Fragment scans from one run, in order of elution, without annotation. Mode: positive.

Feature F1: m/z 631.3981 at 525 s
<peaks>
99.0784(101)
102.0662(744)
117.0908(126)
124.0799(722)
131.0694(71)
133.0854(999)
144.0775(84)
146.0923(195)
155.0986(148)
168.1075(92)
177.1115(274)
190.1189(84)
221.1378(78)
327.1956(76)
627.1568(111)
627.5591(130)
627.7587(77)
629.1950(70)
</peaks>

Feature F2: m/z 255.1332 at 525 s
<peaks>
103.0531(173)
107.0481(736)
108.0514(56)
109.0274(61)
121.0277(77)
123.0433(97)
135.0434(861)
136.0468(71)
152.0614(385)
153.0660(57)
165.0697(334)
166.0765(136)
167.0852(333)
176.0619(80)
177.0695(233)
195.0799(222)
213.0905(999)
214.0939(135)
</peaks>

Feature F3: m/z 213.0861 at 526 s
<peaks>
103.0530(233)
104.0608(70)
107.0481(999)
108.0517(101)
115.0534(110)
121.0277(92)
128.0618(156)
135.0434(465)
141.0694(89)
151.0536(72)
152.0612(541)
153.0654(81)
165.0698(616)
166.0769(177)
167.0855(196)
176.0617(158)
177.0703(133)
213.0898(77)
</peaks>

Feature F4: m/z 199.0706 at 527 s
<peaks>
98.0602(204)
115.0529(295)
127.0541(169)
128.0611(476)
141.0698(123)
151.0535(361)
152.0612(999)
153.0674(653)
157.0640(123)
165.0698(633)
166.0749(248)
169.1327(236)
179.0593(137)
181.0643(353)
195.0820(162)
197.0612(189)
197.1279(147)
199.0736(233)
</peaks>

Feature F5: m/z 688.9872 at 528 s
<peaks>
99.0791(163)
102.0664(336)
113.0587(123)
117.0894(228)
124.0800(475)
131.0708(127)
133.0851(999)
146.0934(179)
155.0972(113)
166.0874(341)
168.1062(207)
177.1122(443)
199.0920(141)
213.0912(188)
221.1202(143)
255.1390(171)
686.2261(104)
686.5913(104)
</peaks>

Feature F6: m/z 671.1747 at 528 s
<peaks>
99.0780(208)
102.0663(938)
117.0904(177)
124.0791(738)
133.0850(999)
144.0771(261)
146.0925(243)
155.0971(404)
159.1010(128)
177.1116(481)
188.1054(232)
199.0944(126)
210.1158(245)
213.0897(204)
255.1382(528)
268.1610(130)
280.1746(161)
616.4547(133)
</peaks>

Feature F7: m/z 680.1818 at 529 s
<peaks>
102.0664(448)
113.0587(182)
124.0801(539)
133.0859(999)
144.0759(340)
146.0926(275)
155.0990(208)
166.0871(200)
177.1122(832)
191.7676(163)
213.0912(398)
221.1189(167)
233.0717(180)
255.1355(250)
256.1399(165)
268.1587(233)
678.3945(161)
678.5552(248)
</peaks>

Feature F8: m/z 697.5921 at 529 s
<peaks>
99.0790(182)
102.0667(330)
117.0902(342)
124.0802(507)
133.0857(999)
146.0932(288)
155.0985(301)
157.1221(244)
168.1065(215)
177.1122(524)
188.1021(238)
221.1396(260)
255.1387(239)
695.0606(160)
695.2298(269)
695.4005(282)
695.5743(276)
695.7357(184)
</peaks>

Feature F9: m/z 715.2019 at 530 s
<peaks>
102.0660(371)
117.0880(188)
124.0799(322)
133.0854(999)
144.0771(116)
146.0941(262)
155.0972(122)
166.0891(163)
177.1127(532)
188.0985(103)
190.1183(150)
192.1242(102)
248.8107(114)
258.1621(134)
695.5795(106)
702.9082(106)
712.4152(250)
712.8113(205)
</peaks>

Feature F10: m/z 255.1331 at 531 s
<peaks>
103.0531(140)
107.0481(629)
109.0275(51)
121.0278(68)
123.0431(99)
135.0434(807)
136.0469(73)
152.0614(305)
153.0664(45)
165.0699(262)
166.0767(113)
167.0853(294)
176.0619(63)
177.0696(210)
195.0800(200)
212.0827(48)
213.0907(999)
214.0941(134)
</peaks>

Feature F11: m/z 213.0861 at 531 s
<peaks>
103.0539(329)
104.0607(86)
107.0480(999)
108.0513(100)
115.0537(118)
121.0273(92)
128.0616(169)
135.0429(534)
141.0695(90)
151.0540(112)
152.0621(613)
153.0654(132)
165.0699(651)
166.0755(162)
167.0856(238)
176.0615(165)
177.0693(230)
194.0716(115)
</peaks>

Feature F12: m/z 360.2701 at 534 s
<peaks>
105.0319(199)
105.0680(243)
117.0426(177)
121.0393(624)
134.0278(248)
136.0625(414)
139.0498(999)
140.1431(177)
172.9530(188)
175.0876(199)
177.0034(221)
192.0932(270)
205.1055(210)
220.0896(701)
223.1229(298)
241.1390(276)
285.1297(226)
313.0667(215)
</peaks>

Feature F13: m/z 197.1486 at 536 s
<peaks>
97.0648(278)
98.0607(658)
99.0161(349)
100.0761(523)
107.0076(341)
107.0468(555)
115.0527(523)
116.9743(270)
118.0641(404)
124.1112(999)
128.0609(507)
135.0426(666)
143.0857(270)
152.0631(484)
153.0687(396)
154.0729(809)
165.0686(507)
169.1340(959)
</peaks>

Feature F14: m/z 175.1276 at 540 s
<peaks>
95.0833(91)
96.9959(212)
101.0028(256)
102.0461(117)
115.0079(91)
115.0532(589)
116.0523(95)
117.0687(999)
123.0135(113)
127.0529(172)
128.0611(651)
128.9394(117)
129.0691(227)
132.0522(95)
155.0624(117)
156.0556(95)
172.1051(106)
173.0599(102)
</peaks>

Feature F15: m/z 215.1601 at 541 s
<peaks>
98.0603(257)
99.0620(221)
100.0701(203)
110.0185(180)
114.9731(227)
117.0689(263)
128.0587(413)
129.0686(263)
132.0070(203)
135.0208(185)
138.1254(281)
143.0863(287)
153.0309(191)
154.0726(174)
170.0998(215)
175.0149(263)
191.0844(999)
202.0783(180)
</peaks>

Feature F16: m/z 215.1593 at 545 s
<peaks>
103.0528(272)
107.0489(659)
115.0545(326)
117.0676(285)
135.0421(292)
135.0907(449)
139.1317(489)
152.0631(530)
154.0735(367)
155.0762(523)
165.0702(285)
166.0806(292)
167.0852(292)
173.0568(231)
173.0897(279)
191.0853(999)
192.0920(476)
211.1446(285)
</peaks>

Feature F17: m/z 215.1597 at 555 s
<peaks>
107.0484(90)
135.0440(155)
158.1905(999)
159.1951(109)
167.0856(43)
211.1444(73)
213.0911(136)
</peaks>

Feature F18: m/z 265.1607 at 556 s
<peaks>
103.0534(86)
107.0485(585)
109.0284(44)
121.0282(65)
123.0428(84)
129.0695(40)
135.0439(829)
136.0464(55)
141.0681(46)
152.0620(144)
165.0703(156)
166.0780(95)
167.0854(208)
176.0602(64)
177.0702(81)
195.0802(155)
213.0907(999)
214.0938(62)
</peaks>

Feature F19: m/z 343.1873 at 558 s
<peaks>
96.0782(40)
97.0667(41)
97.1018(40)
100.1164(41)
105.0686(62)
107.0837(37)
114.0563(38)
117.0695(166)
128.0712(75)
130.9996(68)
133.0310(79)
137.0462(41)
144.0837(51)
150.9488(49)
192.0939(39)
220.0904(64)
221.0896(42)
343.1916(999)
</peaks>

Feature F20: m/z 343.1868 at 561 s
<peaks>
95.0848(77)
111.0422(54)
117.0694(51)
134.9548(79)
187.0020(58)
190.1340(45)
192.1093(42)
215.2092(51)
220.0884(63)
243.1729(50)
262.0871(55)
264.2652(107)
282.2788(999)
283.2812(224)
319.7413(42)
328.0357(43)
336.2133(42)
343.1907(156)
</peaks>

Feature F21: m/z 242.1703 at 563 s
<peaks>
95.0845(278)
97.0633(261)
98.0585(233)
111.0441(216)
116.0582(290)
120.0790(999)
123.1163(261)
126.0521(238)
147.0787(250)
154.0728(710)
168.9154(227)
183.1064(238)
192.0898(295)
225.0783(295)
226.0728(477)
226.2154(324)
239.2004(482)
240.1043(579)
</peaks>

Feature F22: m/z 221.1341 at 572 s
<peaks>
101.9497(291)
107.0848(201)
107.9512(264)
118.9985(229)
119.0478(173)
120.0466(284)
121.0637(278)
123.0677(166)
128.9752(180)
160.9461(180)
165.0686(326)
191.0008(264)
191.0848(999)
192.0943(888)
193.0963(201)
202.0789(423)
204.0950(208)
217.1070(208)
</peaks>

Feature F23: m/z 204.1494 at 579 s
<peaks>
115.0544(205)
116.9696(205)
117.8530(251)
126.0409(225)
127.0531(417)
128.0598(999)
128.1263(258)
146.0592(199)
146.1028(251)
150.0113(205)
155.0589(331)
157.0630(331)
165.0709(331)
171.0911(278)
178.0770(370)
190.0772(258)
191.0812(311)
202.0717(357)
</peaks>

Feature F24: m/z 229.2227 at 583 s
<peaks>
172.2057(999)
173.2083(139)
</peaks>

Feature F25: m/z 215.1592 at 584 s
<peaks>
98.0594(472)
103.0519(251)
105.0690(435)
115.0523(270)
115.0699(294)
116.0606(374)
117.0705(527)
119.0494(233)
127.0503(245)
131.0853(766)
138.9998(245)
141.0704(527)
143.0848(392)
165.0689(288)
184.1554(264)
189.0689(276)
191.0862(999)
192.0908(227)
</peaks>

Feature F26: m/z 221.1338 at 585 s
<peaks>
96.9374(137)
101.9480(278)
102.9120(132)
105.0678(248)
115.0536(256)
116.0578(175)
120.0435(162)
129.0703(137)
130.0717(128)
131.1263(124)
134.9531(303)
149.0266(158)
168.9599(141)
190.0753(192)
191.0855(999)
192.0915(265)
202.0770(128)
203.0865(175)
</peaks>

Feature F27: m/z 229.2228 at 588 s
<peaks>
172.2054(999)
173.2091(107)
</peaks>

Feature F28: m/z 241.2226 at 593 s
<peaks>
97.0988(88)
105.0680(45)
110.0589(44)
111.0415(48)
115.0519(65)
116.0608(61)
118.9200(100)
120.0800(124)
136.9319(347)
154.9395(124)
165.0696(999)
166.0729(107)
198.2196(127)
215.0865(52)
226.0765(56)
227.0869(67)
228.0946(137)
239.0966(69)
</peaks>

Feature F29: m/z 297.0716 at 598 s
<peaks>
95.0847(62)
107.0485(53)
119.0839(129)
120.9974(61)
136.9324(68)
147.0807(96)
148.0457(59)
172.0513(53)
173.0595(999)
174.0632(180)
201.0544(958)
202.0562(141)
211.0780(72)
223.0756(105)
225.0548(347)
243.0656(52)
251.0827(57)
297.0760(163)
</peaks>

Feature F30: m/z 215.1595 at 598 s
<peaks>
98.0586(483)
104.0282(202)
105.0687(242)
110.0578(209)
112.0658(196)
114.0950(229)
115.0561(170)
141.0682(183)
151.0835(196)
154.0733(705)
154.9530(189)
160.0301(229)
171.1004(176)
174.9525(222)
191.0857(999)
192.0934(327)
211.1456(431)
212.1469(202)
</peaks>

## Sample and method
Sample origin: Photorhabdus or Xenorhabdus
Instrument: impact
Preparation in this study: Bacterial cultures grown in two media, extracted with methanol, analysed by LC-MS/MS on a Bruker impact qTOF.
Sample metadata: method: Bruker impact qTOF LC-MS/MS; material: bacterial culture extract; extract: methanol
Title: PhotoXeno Thai screen
